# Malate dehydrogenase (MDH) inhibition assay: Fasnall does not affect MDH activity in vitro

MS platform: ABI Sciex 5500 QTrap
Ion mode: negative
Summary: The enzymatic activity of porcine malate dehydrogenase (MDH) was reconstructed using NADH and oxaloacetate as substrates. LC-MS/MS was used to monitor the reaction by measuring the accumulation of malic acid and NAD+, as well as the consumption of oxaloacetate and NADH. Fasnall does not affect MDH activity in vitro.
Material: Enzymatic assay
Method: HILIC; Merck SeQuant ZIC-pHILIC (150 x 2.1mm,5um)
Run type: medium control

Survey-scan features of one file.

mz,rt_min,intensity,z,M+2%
93.035,1.12,1.7e2,-,-
93.035,1.41,4.5e4,-,-
195.045,1.41,1.7e4,-,-
93.035,1.75,3.1e6,-,-
195.045,1.75,2.0e6,-,-
88.052,2.63,6.2e5,-,-
73.030,2.66,9.3e4,-,-
87.009,2.72,3.4e2,-,-
87.009,3.13,5.2e2,-,-
78.960,3.13,1.3e2,-,-
147.045,3.31,2.6e3,-,-
44.998,3.37,1.1e6,-,-
87.009,3.39,1.7e2,-,-
59.014,3.49,7.3e5,-,-
78.960,3.62,1.7e2,-,-
87.009,3.66,5.2e2,-,-
87.009,3.85,5.2e2,-,-
147.045,3.88,2.0e6,-,-
78.960,4.09,1.8e2,-,-
78.960,4.49,2.4e2,-,-
78.960,4.63,4.3e2,-,-
78.960,5.15,3.8e2,-,-
78.960,5.48,3.7e2,-,-
120.012,5.57,7.2e4,-,-
79.957,5.72,1.7e4,-,-
78.960,5.96,3.7e2,-,-
79.957,6.03,2.7e4,-,-
78.960,6.14,2.8e2,-,-
87.009,6.16,3.0e3,-,-
120.012,6.23,5.9e4,-,-
79.957,6.23,3.2e4,-,-
79.957,6.39,1.8e4,-,-
78.960,6.39,3.1e2,-,-
102.056,6.40,1.4e6,-,-
128.035,6.40,3.9e5,-,-
88.040,6.45,1.4e5,-,-
115.004,6.60,1.9e5,-,-
88.040,6.63,1.5e6,-,-
88.040,6.68,1.2e6,-,-
79.957,6.69,1.0e4,-,-
74.007,6.78,3.4e2,-,-
79.957,6.81,1.5e4,-,-
120.012,6.83,1.6e3,-,-
99.009,6.85,5.7e3,-,-
78.960,6.86,1.9e2,-,-
73.033,6.91,1.8e4,-,-
79.957,6.96,4.0e3,-,-
115.004,7.15,8.1e3,-,-
79.957,7.15,2.6e3,-,-
74.007,7.20,4.4e5,-,-
115.004,7.20,8.9e3,-,-
120.012,7.22,1.8e6,-,-
115.004,7.28,9.9e3,-,-
71.014,7.73,8.5e3,-,-
115.004,7.76,1.9e4,-,-
71.014,7.82,7.6e3,-,-
408.011,8.52,1.3e2,-,-
111.009,8.61,2.4e4,-,-
408.011,8.95,8.7e1,-,-
111.009,12.41,2.1e4,-,-
131.083,12.99,3.4e6,-,-
156.078,13.02,2.2e5,-,-
